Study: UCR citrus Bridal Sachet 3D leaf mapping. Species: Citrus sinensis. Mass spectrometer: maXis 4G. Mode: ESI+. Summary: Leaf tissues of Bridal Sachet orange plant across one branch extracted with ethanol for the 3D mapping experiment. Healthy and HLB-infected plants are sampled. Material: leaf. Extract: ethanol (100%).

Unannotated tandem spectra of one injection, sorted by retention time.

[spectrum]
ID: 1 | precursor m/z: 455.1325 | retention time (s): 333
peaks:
131.079 (6)
266.946 (6)
276.911 (10)
281.170 (6)
283.172 (5)
296.067 (6)
347.090 (10)
410.934 (6)
425.088 (20)
426.096 (8)
440.110 (12)
452.162 (5)
452.259 (6)
455.135 (100)

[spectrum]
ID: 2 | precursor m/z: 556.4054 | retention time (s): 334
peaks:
117.035 (28)
117.086 (33)
129.129 (36)
175.133 (72)
233.182 (39)
286.003 (20)
289.199 (26)
315.852 (23)
401.217 (23)
412.222 (25)
517.195 (26)
537.230 (24)
553.313 (36)
556.407 (100)

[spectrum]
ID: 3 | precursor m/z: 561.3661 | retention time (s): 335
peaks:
99.038 (6)
121.098 (4)
268.079 (4)
291.221 (4)
322.017 (5)
355.042 (4)
402.223 (4)
434.265 (5)
438.027 (5)
517.218 (11)
518.174 (4)
559.133 (5)
559.356 (5)
561.362 (100)

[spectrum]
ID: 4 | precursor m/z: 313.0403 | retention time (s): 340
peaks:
156.953 (14)
158.958 (11)
172.955 (12)
179.083 (15)
182.976 (13)
184.955 (26)
186.952 (23)
212.946 (24)
230.963 (15)
242.046 (13)
267.032 (19)
295.035 (39)
297.029 (31)
313.042 (100)

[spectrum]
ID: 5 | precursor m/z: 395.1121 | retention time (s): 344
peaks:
95.083 (5)
130.981 (4)
203.110 (3)
253.181 (6)
296.912 (5)
296.988 (4)
302.050 (4)
349.170 (3)
365.062 (30)
368.702 (3)
377.076 (4)
380.089 (13)
393.170 (4)
395.115 (100)

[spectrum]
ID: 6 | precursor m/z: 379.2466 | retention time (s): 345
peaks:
159.929 (5)
195.095 (11)
280.161 (13)
293.131 (3)
297.173 (7)
311.056 (10)
314.155 (5)
315.048 (6)
362.094 (6)
377.117 (12)
377.232 (5)
379.246 (100)

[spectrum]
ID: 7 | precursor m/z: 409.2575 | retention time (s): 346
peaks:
157.082 (9)
198.936 (6)
215.058 (7)
220.927 (6)
243.098 (10)
247.083 (5)
316.030 (6)
321.108 (9)
329.106 (7)
365.081 (6)
398.190 (5)
407.216 (8)
407.697 (8)
409.258 (100)

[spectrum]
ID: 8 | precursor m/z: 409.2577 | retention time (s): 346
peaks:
177.060 (6)
194.946 (8)
233.989 (8)
239.160 (6)
247.166 (5)
279.027 (11)
279.110 (6)
282.124 (7)
303.673 (8)
361.194 (5)
393.152 (5)
405.208 (8)
407.163 (7)
409.259 (100)

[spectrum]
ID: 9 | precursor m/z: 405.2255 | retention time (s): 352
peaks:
134.104 (12)
149.098 (12)
207.100 (9)
230.081 (9)
249.170 (8)
269.184 (16)
284.029 (8)
327.089 (14)
345.961 (8)
367.174 (8)
373.098 (12)
385.189 (9)
403.164 (9)
405.227 (100)

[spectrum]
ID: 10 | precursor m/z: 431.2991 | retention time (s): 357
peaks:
103.039 (5)
156.985 (4)
159.117 (5)
171.125 (7)
264.036 (6)
272.053 (4)
290.042 (6)
295.096 (5)
322.880 (5)
403.884 (4)
415.047 (4)
429.256 (4)
429.290 (14)
431.298 (100)

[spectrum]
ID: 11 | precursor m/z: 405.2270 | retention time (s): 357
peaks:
95.074 (7)
134.067 (7)
152.064 (5)
180.077 (5)
203.143 (6)
221.039 (6)
290.173 (5)
317.042 (7)
317.214 (6)
347.093 (7)
357.058 (11)
373.089 (8)
403.149 (6)
405.227 (100)

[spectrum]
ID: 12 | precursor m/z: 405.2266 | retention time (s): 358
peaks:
117.087 (5)
117.100 (4)
165.055 (6)
205.126 (5)
317.036 (4)
332.058 (12)
347.077 (28)
348.076 (6)
349.090 (5)
357.057 (5)
375.073 (22)
376.074 (4)
390.093 (11)
405.224 (100)

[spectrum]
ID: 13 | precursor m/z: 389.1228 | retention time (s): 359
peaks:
160.136 (10)
299.099 (14)
325.213 (10)
326.066 (11)
330.089 (10)
331.082 (42)
344.067 (13)
356.086 (11)
359.142 (17)
367.217 (11)
374.079 (13)
374.103 (16)
387.271 (17)
389.127 (100)

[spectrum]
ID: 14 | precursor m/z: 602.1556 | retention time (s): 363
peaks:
188.974 (8)
283.057 (12)
337.027 (9)
341.063 (21)
344.054 (12)
356.089 (11)
358.078 (10)
359.077 (36)
389.123 (100)
390.117 (12)
415.046 (7)
463.099 (16)
481.095 (14)
501.958 (9)

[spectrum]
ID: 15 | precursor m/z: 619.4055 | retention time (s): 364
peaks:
117.081 (4)
147.116 (4)
289.120 (4)
317.163 (4)
338.116 (4)
387.241 (3)
392.046 (4)
430.002 (4)
569.306 (3)
591.231 (3)
603.439 (4)
605.349 (7)
616.398 (6)
619.404 (100)

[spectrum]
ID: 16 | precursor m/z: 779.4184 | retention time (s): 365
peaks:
158.103 (4)
163.056 (4)
174.140 (5)
249.113 (4)
256.941 (4)
267.158 (8)
285.115 (6)
391.205 (6)
425.263 (7)
469.200 (9)
551.290 (7)
680.236 (5)
777.412 (7)
779.423 (100)

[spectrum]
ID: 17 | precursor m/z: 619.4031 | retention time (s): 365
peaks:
89.055 (5)
219.042 (5)
231.192 (6)
233.187 (6)
261.069 (5)
283.030 (6)
321.136 (4)
438.196 (5)
463.135 (4)
473.115 (5)
485.159 (5)
495.832 (6)
616.457 (8)
619.404 (100)

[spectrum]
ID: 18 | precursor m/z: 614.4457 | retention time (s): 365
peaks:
115.075 (14)
117.089 (54)
175.134 (42)
233.175 (41)
268.891 (14)
291.231 (12)
323.995 (15)
334.260 (15)
385.027 (14)
387.036 (12)
520.208 (13)
567.075 (13)
572.856 (12)
614.442 (100)

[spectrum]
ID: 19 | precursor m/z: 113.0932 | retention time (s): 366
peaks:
84.009 (3)
90.948 (2)
95.081 (31)
113.093 (100)

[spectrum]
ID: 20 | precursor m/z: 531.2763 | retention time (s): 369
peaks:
111.042 (11)
118.084 (11)
119.083 (100)
133.063 (13)
263.132 (12)
325.149 (8)
397.206 (18)
399.164 (8)
400.057 (7)
437.196 (44)
438.195 (22)
515.368 (9)
529.201 (8)
531.269 (28)

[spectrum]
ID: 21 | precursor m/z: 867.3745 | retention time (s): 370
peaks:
128.950 (4)
256.118 (5)
296.920 (4)
375.067 (4)
453.172 (100)
454.173 (44)
454.211 (4)
455.165 (12)
456.178 (4)
527.446 (5)
623.317 (6)
679.319 (5)
736.080 (6)
823.360 (4)

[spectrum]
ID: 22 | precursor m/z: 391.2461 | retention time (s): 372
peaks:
177.038 (4)
190.957 (4)
196.886 (5)
197.004 (7)
261.095 (5)
300.074 (4)
331.081 (6)
341.084 (9)
356.087 (12)
357.101 (10)
359.078 (32)
376.103 (7)
389.128 (33)
391.246 (100)

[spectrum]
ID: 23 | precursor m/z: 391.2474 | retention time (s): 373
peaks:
138.064 (12)
169.019 (11)
228.068 (12)
281.209 (14)
288.068 (21)
308.897 (11)
321.166 (13)
330.080 (12)
331.087 (17)
344.056 (14)
356.095 (19)
359.077 (24)
389.127 (41)
391.250 (100)

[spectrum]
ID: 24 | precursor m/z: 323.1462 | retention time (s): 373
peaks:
81.067 (78)
107.081 (91)
120.082 (100)
167.018 (83)
276.134 (78)
281.157 (83)
321.176 (96)

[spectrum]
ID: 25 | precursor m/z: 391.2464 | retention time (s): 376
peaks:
137.129 (8)
273.037 (8)
312.069 (8)
315.046 (7)
318.037 (7)
326.052 (11)
330.049 (8)
331.085 (12)
345.096 (6)
356.110 (10)
359.082 (10)
367.191 (6)
389.121 (37)
391.248 (100)

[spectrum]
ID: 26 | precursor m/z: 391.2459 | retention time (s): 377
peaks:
163.114 (2)
177.056 (2)
245.075 (2)
273.040 (2)
297.164 (2)
301.024 (2)
323.002 (2)
325.962 (2)
331.092 (3)
341.071 (2)
359.076 (2)
360.072 (3)
389.123 (18)
391.247 (100)

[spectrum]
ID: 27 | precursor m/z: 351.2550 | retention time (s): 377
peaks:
107.082 (9)
109.099 (11)
122.102 (13)
135.078 (15)
135.114 (10)
147.116 (28)
161.131 (14)
173.130 (11)
213.027 (10)
259.207 (100)
295.201 (11)
304.017 (14)
309.212 (11)
351.256 (60)

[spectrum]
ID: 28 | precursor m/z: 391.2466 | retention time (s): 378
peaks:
132.984 (2)
173.119 (2)
223.063 (3)
226.874 (2)
273.038 (3)
299.099 (2)
329.269 (2)
341.071 (2)
347.009 (2)
359.077 (3)
389.125 (18)
389.181 (2)
389.234 (2)
391.247 (100)

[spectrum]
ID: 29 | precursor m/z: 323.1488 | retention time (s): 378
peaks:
110.056 (8)
145.046 (8)
145.097 (6)
147.024 (7)
147.053 (36)
172.083 (9)
225.097 (6)
249.113 (11)
277.111 (10)
284.945 (5)
301.091 (6)
304.206 (7)
321.174 (8)
323.147 (100)

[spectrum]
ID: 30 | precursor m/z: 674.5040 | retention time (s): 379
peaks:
117.090 (59)
158.129 (18)
175.134 (36)
180.068 (13)
185.955 (13)
233.171 (22)
309.011 (13)
407.300 (15)
425.313 (25)
577.193 (17)
641.805 (13)
657.481 (43)
658.464 (14)
674.511 (100)

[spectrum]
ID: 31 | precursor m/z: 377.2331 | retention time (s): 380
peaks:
188.103 (4)
222.007 (10)
241.966 (5)
244.175 (5)
246.034 (6)
267.136 (8)
296.909 (5)
308.967 (6)
339.168 (5)
345.079 (6)
360.064 (5)
375.108 (14)
375.216 (13)
377.232 (100)

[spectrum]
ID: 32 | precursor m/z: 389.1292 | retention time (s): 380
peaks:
203.981 (10)
259.208 (9)
261.260 (19)
296.965 (10)
297.048 (9)
319.667 (12)
327.007 (12)
328.095 (10)
356.097 (12)
359.082 (23)
361.083 (9)
373.105 (9)
374.102 (16)
389.126 (100)

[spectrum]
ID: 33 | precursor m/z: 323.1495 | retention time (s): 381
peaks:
143.070 (7)
154.937 (9)
173.127 (8)
174.946 (15)
189.046 (7)
210.959 (14)
221.162 (9)
229.163 (8)
231.096 (7)
244.882 (6)
292.975 (6)
320.945 (4)
321.235 (7)
323.151 (100)

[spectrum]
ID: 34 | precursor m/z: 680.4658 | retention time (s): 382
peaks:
177.134 (9)
182.052 (9)
265.172 (9)
313.204 (21)
349.188 (11)
397.161 (21)
398.168 (21)
414.164 (13)
415.159 (13)
415.184 (11)
593.683 (11)
621.427 (9)
624.424 (11)
680.466 (100)

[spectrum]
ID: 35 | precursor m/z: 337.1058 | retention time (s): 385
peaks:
95.042 (9)
125.091 (6)
133.063 (7)
158.051 (14)
171.110 (5)
176.117 (5)
177.052 (7)
237.935 (8)
238.140 (7)
238.177 (7)
251.097 (6)
273.183 (7)
335.216 (28)
337.108 (100)

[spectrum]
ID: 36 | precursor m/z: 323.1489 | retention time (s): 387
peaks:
192.112 (11)
211.110 (5)
253.957 (10)
291.888 (9)
321.150 (7)
321.194 (4)
321.249 (7)
323.147 (100)

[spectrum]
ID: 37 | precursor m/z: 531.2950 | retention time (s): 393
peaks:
101.093 (9)
133.085 (12)
192.159 (11)
201.084 (7)
225.040 (8)
285.166 (9)
303.159 (13)
308.163 (7)
403.224 (7)
452.097 (7)
489.574 (8)
515.364 (12)
516.348 (7)
531.295 (100)

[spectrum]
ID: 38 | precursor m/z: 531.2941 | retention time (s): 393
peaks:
87.075 (4)
166.097 (4)
251.119 (3)
303.160 (4)
316.125 (3)
355.178 (3)
400.431 (3)
403.237 (5)
404.230 (3)
409.699 (3)
443.083 (3)
451.685 (3)
515.354 (5)
531.296 (100)

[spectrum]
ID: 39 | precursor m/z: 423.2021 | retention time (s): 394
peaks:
157.088 (9)
183.058 (5)
231.092 (11)
281.090 (7)
292.906 (6)
316.934 (6)
327.087 (6)
332.126 (6)
346.067 (5)
349.060 (8)
358.861 (8)
372.193 (7)
390.138 (7)
423.205 (100)

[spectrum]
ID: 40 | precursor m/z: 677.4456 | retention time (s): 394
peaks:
159.123 (4)
177.011 (4)
267.154 (5)
312.005 (5)
371.047 (7)
431.225 (6)
451.077 (5)
479.079 (5)
492.935 (5)
642.196 (5)
657.469 (5)
675.127 (5)
675.880 (6)
677.448 (100)

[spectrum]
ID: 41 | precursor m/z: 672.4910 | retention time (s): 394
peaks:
115.075 (21)
176.133 (18)
189.111 (17)
216.988 (28)
233.176 (23)
269.007 (20)
269.175 (17)
271.132 (18)
349.263 (31)
561.444 (22)
669.350 (25)
669.411 (100)
670.429 (31)
672.485 (94)

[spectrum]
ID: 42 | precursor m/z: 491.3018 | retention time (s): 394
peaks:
89.054 (6)
99.036 (5)
121.061 (6)
149.093 (5)
175.027 (5)
227.117 (7)
248.170 (6)
281.176 (8)
337.088 (7)
388.128 (5)
416.169 (5)
489.056 (7)
489.343 (100)
491.303 (13)

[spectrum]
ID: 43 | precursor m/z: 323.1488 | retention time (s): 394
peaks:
81.063 (12)
133.100 (5)
171.137 (12)
207.031 (12)
249.184 (8)
264.984 (11)
277.109 (12)
300.912 (10)
323.146 (100)

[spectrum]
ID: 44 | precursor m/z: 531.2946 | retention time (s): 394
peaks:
213.020 (3)
229.062 (4)
247.128 (6)
251.129 (5)
269.180 (3)
344.142 (3)
403.222 (3)
439.188 (3)
483.974 (3)
511.369 (4)
515.363 (7)
528.404 (5)
529.344 (4)
531.294 (100)

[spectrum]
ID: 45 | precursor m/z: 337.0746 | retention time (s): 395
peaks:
120.981 (6)
213.940 (6)
218.937 (9)
222.945 (7)
223.044 (6)
228.021 (7)
249.156 (8)
259.059 (7)
263.012 (6)
281.002 (8)
299.059 (14)
305.159 (7)
335.218 (7)
337.074 (100)

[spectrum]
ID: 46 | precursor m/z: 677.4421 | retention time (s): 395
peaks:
115.038 (5)
120.078 (4)
127.038 (4)
285.072 (4)
318.942 (5)
341.707 (4)
370.884 (5)
406.713 (4)
407.117 (5)
475.308 (5)
511.176 (4)
583.333 (4)
643.091 (5)
677.443 (100)

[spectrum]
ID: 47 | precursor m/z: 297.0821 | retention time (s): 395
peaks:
91.052 (12)
151.113 (27)
191.005 (18)
192.978 (14)
210.010 (12)
225.043 (62)
229.001 (14)
266.998 (82)
277.217 (17)
281.051 (42)
283.030 (100)
284.036 (19)
284.120 (14)
285.020 (13)

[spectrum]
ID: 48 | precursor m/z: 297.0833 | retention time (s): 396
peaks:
223.025 (9)
225.043 (46)
226.043 (10)
227.020 (10)
228.998 (18)
248.987 (12)
265.017 (13)
266.999 (55)
281.051 (10)
282.051 (22)
283.032 (100)
284.028 (16)
285.028 (10)
297.085 (19)

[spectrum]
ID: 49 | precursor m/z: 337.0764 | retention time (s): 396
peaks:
107.025 (2)
149.067 (2)
195.028 (4)
196.034 (5)
225.037 (3)
226.065 (4)
227.044 (4)
265.985 (2)
267.130 (4)
274.186 (2)
284.980 (2)
302.060 (4)
334.058 (2)
337.078 (100)

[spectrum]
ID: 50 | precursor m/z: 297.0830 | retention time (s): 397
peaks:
190.997 (6)
209.011 (7)
223.024 (11)
225.045 (27)
226.048 (8)
227.018 (16)
248.982 (6)
265.017 (17)
266.036 (10)
266.998 (32)
267.994 (15)
269.004 (8)
281.052 (23)
283.031 (100)

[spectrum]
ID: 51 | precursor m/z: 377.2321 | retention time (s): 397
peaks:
89.053 (13)
173.974 (7)
181.013 (7)
195.037 (7)
211.056 (9)
264.939 (7)
265.196 (8)
279.006 (10)
300.056 (8)
330.017 (11)
359.063 (11)
371.121 (9)
375.150 (11)
377.234 (100)

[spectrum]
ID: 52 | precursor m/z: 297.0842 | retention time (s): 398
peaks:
120.034 (27)
135.080 (17)
201.919 (24)
248.997 (19)
254.984 (24)
265.016 (20)
266.999 (98)
269.000 (28)
282.038 (50)
282.985 (18)
283.035 (100)
283.136 (34)
283.179 (19)
284.043 (34)

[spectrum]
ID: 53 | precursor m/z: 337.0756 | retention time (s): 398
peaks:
82.940 (6)
135.077 (5)
175.138 (9)
216.972 (13)
225.059 (7)
226.062 (7)
229.033 (5)
261.102 (4)
266.996 (5)
292.140 (7)
313.017 (7)
335.238 (3)
337.077 (100)

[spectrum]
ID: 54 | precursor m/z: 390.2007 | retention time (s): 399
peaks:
115.030 (11)
171.063 (13)
174.914 (9)
243.088 (17)
285.104 (21)
333.176 (9)
334.184 (9)
371.047 (10)
372.185 (15)
374.102 (19)
381.194 (100)
381.699 (21)
386.165 (9)
388.280 (9)

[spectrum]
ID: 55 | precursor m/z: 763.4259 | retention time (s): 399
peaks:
247.034 (9)
259.202 (8)
273.097 (7)
375.137 (8)
521.182 (11)
522.188 (15)
533.177 (10)
541.222 (9)
549.187 (9)
744.229 (12)
760.452 (10)
761.252 (22)
761.404 (8)
763.426 (100)

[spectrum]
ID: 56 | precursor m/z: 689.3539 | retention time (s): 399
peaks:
134.009 (5)
135.117 (5)
189.122 (8)
243.083 (5)
393.132 (5)
465.208 (43)
476.223 (6)
562.372 (7)
618.958 (6)
621.214 (5)
650.765 (5)
676.245 (5)
678.907 (5)
689.347 (100)

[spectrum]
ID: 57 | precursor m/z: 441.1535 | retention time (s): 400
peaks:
271.056 (12)
288.874 (10)
315.084 (43)
328.049 (9)
330.067 (13)
335.719 (11)
343.083 (50)
344.053 (20)
344.090 (100)
345.100 (12)
346.956 (11)
438.304 (11)
439.178 (9)
441.152 (11)

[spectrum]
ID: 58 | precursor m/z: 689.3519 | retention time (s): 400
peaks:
111.112 (7)
119.084 (7)
135.122 (7)
143.084 (6)
209.108 (7)
221.142 (6)
243.083 (7)
283.192 (7)
465.213 (16)
555.821 (7)
572.069 (8)
595.031 (7)
687.382 (7)
689.346 (100)

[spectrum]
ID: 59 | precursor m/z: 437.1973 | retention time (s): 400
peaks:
121.057 (10)
135.075 (14)
143.103 (10)
232.940 (12)
244.095 (10)
286.036 (14)
343.089 (17)
343.113 (10)
344.091 (26)
348.160 (11)
359.675 (11)
381.226 (12)
392.131 (12)
437.201 (100)

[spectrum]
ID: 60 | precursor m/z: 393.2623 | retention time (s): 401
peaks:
161.070 (5)
234.071 (4)
271.080 (4)
288.168 (4)
291.205 (5)
310.031 (4)
335.131 (4)
350.160 (4)
361.191 (7)
362.346 (6)
363.170 (4)
370.863 (5)
376.982 (5)
393.258 (100)

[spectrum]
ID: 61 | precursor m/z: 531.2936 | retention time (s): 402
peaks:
89.056 (8)
121.065 (5)
165.056 (5)
176.919 (4)
205.054 (5)
277.220 (5)
310.893 (7)
347.409 (4)
451.223 (5)
487.192 (8)
496.996 (4)
499.361 (5)
515.367 (5)
531.299 (100)

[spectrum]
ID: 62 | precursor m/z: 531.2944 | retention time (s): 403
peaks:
133.081 (62)
133.103 (74)
233.125 (79)
259.204 (100)
271.046 (81)
276.248 (62)
277.221 (57)
383.467 (71)
403.243 (81)
441.182 (60)
458.520 (79)
515.352 (86)
519.505 (57)
529.316 (83)

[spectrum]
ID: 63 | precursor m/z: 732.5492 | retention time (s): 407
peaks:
117.090 (67)
176.147 (31)
213.118 (38)
281.175 (35)
313.193 (28)
322.989 (35)
328.158 (30)
337.154 (36)
395.248 (31)
433.125 (32)
630.334 (52)
690.179 (30)
715.534 (49)
732.554 (100)

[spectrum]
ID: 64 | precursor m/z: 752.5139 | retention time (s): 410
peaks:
89.054 (40)
201.125 (13)
207.136 (16)
259.204 (12)
265.169 (14)
284.079 (15)
461.289 (14)
557.108 (14)
655.352 (14)
679.462 (15)
701.562 (13)
723.475 (14)
735.489 (15)
752.521 (100)

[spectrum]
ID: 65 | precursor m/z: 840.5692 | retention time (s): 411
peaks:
87.040 (12)
89.056 (29)
121.078 (10)
131.067 (11)
133.083 (21)
234.158 (11)
333.168 (10)
414.193 (10)
513.236 (10)
544.679 (10)
546.737 (9)
718.495 (8)
719.287 (10)
840.575 (100)

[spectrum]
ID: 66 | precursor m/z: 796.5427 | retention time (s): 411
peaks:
89.053 (20)
91.070 (12)
133.083 (23)
147.082 (20)
166.036 (15)
267.189 (15)
290.165 (11)
349.031 (11)
447.893 (14)
463.152 (13)
476.744 (14)
775.243 (13)
794.430 (17)
796.551 (100)

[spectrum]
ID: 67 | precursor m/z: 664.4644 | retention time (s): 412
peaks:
131.070 (13)
162.055 (16)
215.173 (13)
233.188 (24)
276.695 (12)
300.934 (14)
312.851 (13)
377.183 (16)
520.761 (17)
536.910 (13)
597.342 (14)
607.676 (13)
647.437 (43)
664.461 (100)

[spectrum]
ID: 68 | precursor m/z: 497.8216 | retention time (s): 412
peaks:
89.055 (49)
133.083 (100)
155.095 (15)
177.117 (23)
188.100 (27)
221.141 (44)
232.125 (19)
305.154 (29)
337.255 (18)
374.667 (15)
415.248 (23)
437.236 (23)
486.845 (21)
489.302 (15)

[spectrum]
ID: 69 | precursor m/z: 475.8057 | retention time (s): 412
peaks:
89.056 (68)
133.079 (80)
155.100 (48)
191.099 (41)
221.137 (100)
232.129 (42)
254.144 (94)
261.139 (60)
304.188 (49)
326.214 (38)
371.240 (49)
456.301 (74)
467.795 (43)
475.808 (45)

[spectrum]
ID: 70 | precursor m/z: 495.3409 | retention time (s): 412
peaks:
89.055 (40)
133.083 (37)
161.092 (17)
166.087 (15)
221.136 (17)
254.141 (11)
293.204 (24)
326.721 (12)
327.202 (15)
371.225 (13)
411.241 (11)
475.294 (12)
489.309 (30)
493.315 (100)

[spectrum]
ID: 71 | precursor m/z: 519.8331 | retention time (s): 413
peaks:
89.055 (66)
133.084 (100)
177.109 (73)
199.125 (42)
210.114 (49)
221.141 (65)
254.144 (39)
276.148 (39)
315.211 (27)
327.207 (42)
349.179 (34)
370.245 (44)
511.317 (34)
511.816 (28)

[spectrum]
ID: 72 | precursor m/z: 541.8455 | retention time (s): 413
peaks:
87.041 (18)
89.054 (61)
133.083 (100)
177.113 (82)
199.132 (20)
210.111 (35)
221.138 (24)
232.135 (29)
265.165 (35)
348.223 (19)
481.266 (33)
522.342 (22)
533.335 (18)
533.839 (30)

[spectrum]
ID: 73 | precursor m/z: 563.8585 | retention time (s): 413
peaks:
89.056 (59)
119.082 (19)
133.084 (100)
177.109 (19)
199.124 (20)
221.138 (57)
243.151 (27)
265.172 (20)
298.165 (27)
393.211 (19)
459.299 (19)
555.348 (22)
555.838 (23)
563.862 (69)

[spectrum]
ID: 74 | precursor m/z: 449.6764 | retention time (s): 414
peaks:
76.034 (13)
84.040 (56)
130.048 (54)
156.063 (9)
222.154 (8)
243.045 (26)
244.045 (8)
252.102 (19)
273.102 (14)
282.112 (13)
385.151 (14)
412.160 (14)
441.164 (28)
449.675 (100)

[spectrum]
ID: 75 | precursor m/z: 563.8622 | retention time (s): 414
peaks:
89.057 (32)
133.084 (100)
177.110 (66)
221.140 (39)
254.146 (31)
284.903 (27)
342.197 (30)
349.187 (28)
525.306 (40)
547.344 (42)
552.872 (34)
553.374 (40)
555.848 (39)
563.857 (33)

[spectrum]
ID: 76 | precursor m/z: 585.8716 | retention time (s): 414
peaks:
89.058 (52)
133.082 (100)
164.096 (25)
175.100 (27)
177.114 (70)
221.135 (55)
348.217 (40)
349.197 (25)
566.374 (30)
574.884 (42)
577.361 (33)
582.374 (28)
583.405 (37)
585.873 (38)

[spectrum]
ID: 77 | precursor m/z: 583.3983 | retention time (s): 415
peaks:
163.095 (12)
177.103 (12)
223.078 (12)
228.123 (11)
232.125 (12)
240.177 (13)
243.158 (16)
265.169 (11)
285.207 (11)
298.175 (12)
347.175 (13)
495.751 (12)
577.375 (11)
581.369 (100)

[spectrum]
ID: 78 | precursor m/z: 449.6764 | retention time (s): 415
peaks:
90.066 (37)
130.048 (100)
131.050 (40)
168.958 (29)
177.030 (28)
206.127 (29)
245.114 (31)
262.144 (29)
306.961 (45)
367.170 (30)
372.696 (43)
419.657 (55)
440.668 (32)
441.163 (56)

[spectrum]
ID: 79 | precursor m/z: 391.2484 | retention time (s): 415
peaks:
167.055 (8)
193.004 (8)
210.118 (8)
249.145 (8)
254.109 (11)
266.141 (8)
282.082 (8)
293.048 (10)
328.096 (7)
331.080 (12)
347.173 (13)
356.087 (14)
389.121 (15)
391.245 (100)

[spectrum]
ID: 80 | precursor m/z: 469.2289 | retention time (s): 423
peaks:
201.007 (19)
282.116 (16)
331.127 (12)
427.201 (13)
428.243 (10)
435.262 (11)
460.224 (100)
460.727 (95)
461.224 (29)
461.263 (18)
463.226 (13)
466.289 (14)
467.257 (18)
469.226 (32)

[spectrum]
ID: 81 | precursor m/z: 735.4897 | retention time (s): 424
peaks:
119.092 (6)
207.952 (4)
256.173 (4)
269.106 (6)
307.148 (4)
404.120 (4)
445.278 (5)
452.277 (5)
588.533 (4)
639.308 (5)
688.834 (5)
731.543 (5)
732.554 (4)
735.480 (100)

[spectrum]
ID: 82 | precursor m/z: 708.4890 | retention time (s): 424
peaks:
175.131 (12)
216.041 (12)
277.208 (24)
294.833 (23)
297.942 (12)
369.238 (13)
454.116 (14)
491.266 (14)
539.753 (14)
543.380 (21)
560.377 (17)
650.206 (14)
691.460 (17)
708.496 (100)

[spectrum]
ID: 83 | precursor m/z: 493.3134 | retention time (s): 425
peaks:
133.083 (12)
140.083 (8)
192.008 (8)
219.112 (8)
264.112 (8)
303.170 (9)
308.818 (6)
324.876 (6)
366.448 (12)
367.215 (8)
416.922 (11)
456.770 (8)
473.286 (10)
493.317 (100)

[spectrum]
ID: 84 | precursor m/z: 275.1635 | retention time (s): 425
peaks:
99.986 (14)
117.992 (6)
133.100 (5)
154.016 (12)
183.171 (14)
202.948 (7)
222.946 (7)
230.926 (11)
233.161 (7)
250.937 (6)
272.957 (7)
275.164 (100)

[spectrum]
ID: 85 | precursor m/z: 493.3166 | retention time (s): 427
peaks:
201.033 (7)
211.075 (5)
254.182 (6)
313.273 (6)
326.708 (5)
331.291 (12)
332.279 (7)
347.105 (8)
367.215 (5)
381.138 (5)
418.679 (6)
429.188 (5)
454.653 (5)
493.313 (100)

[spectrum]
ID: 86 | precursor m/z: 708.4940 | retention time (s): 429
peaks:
89.055 (16)
107.046 (16)
133.079 (14)
165.046 (11)
165.093 (12)
201.103 (13)
205.068 (11)
277.234 (17)
419.868 (16)
527.364 (14)
691.467 (26)
699.902 (14)
700.603 (12)
708.492 (100)

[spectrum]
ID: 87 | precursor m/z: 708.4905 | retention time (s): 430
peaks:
89.055 (18)
115.069 (7)
150.097 (6)
171.111 (6)
233.194 (9)
275.068 (6)
277.217 (8)
321.242 (9)
615.258 (6)
633.199 (8)
691.456 (13)
692.418 (8)
705.322 (10)
708.489 (100)

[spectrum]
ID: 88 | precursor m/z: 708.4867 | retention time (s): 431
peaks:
89.055 (26)
107.073 (13)
119.067 (12)
133.084 (24)
161.130 (14)
203.099 (11)
209.119 (17)
233.191 (25)
283.112 (12)
291.147 (11)
359.211 (17)
650.015 (13)
691.467 (17)
708.489 (100)

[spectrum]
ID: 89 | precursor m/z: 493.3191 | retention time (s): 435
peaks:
87.038 (10)
89.048 (10)
127.042 (10)
209.119 (9)
259.123 (9)
291.058 (9)
349.362 (9)
385.156 (11)
421.236 (8)
452.690 (9)
472.241 (8)
477.173 (9)
491.305 (12)
493.318 (100)

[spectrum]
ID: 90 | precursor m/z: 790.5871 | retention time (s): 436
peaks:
81.068 (18)
117.089 (68)
175.133 (53)
176.145 (21)
180.153 (24)
251.169 (19)
303.201 (20)
325.081 (19)
407.185 (30)
408.190 (30)
419.025 (21)
518.930 (19)
705.342 (20)
790.584 (100)

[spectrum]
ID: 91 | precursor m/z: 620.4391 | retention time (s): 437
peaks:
145.104 (12)
219.122 (11)
233.189 (43)
277.219 (17)
278.239 (12)
280.231 (13)
302.128 (15)
323.147 (14)
495.310 (14)
601.371 (13)
603.405 (41)
617.368 (57)
618.384 (16)
620.445 (100)
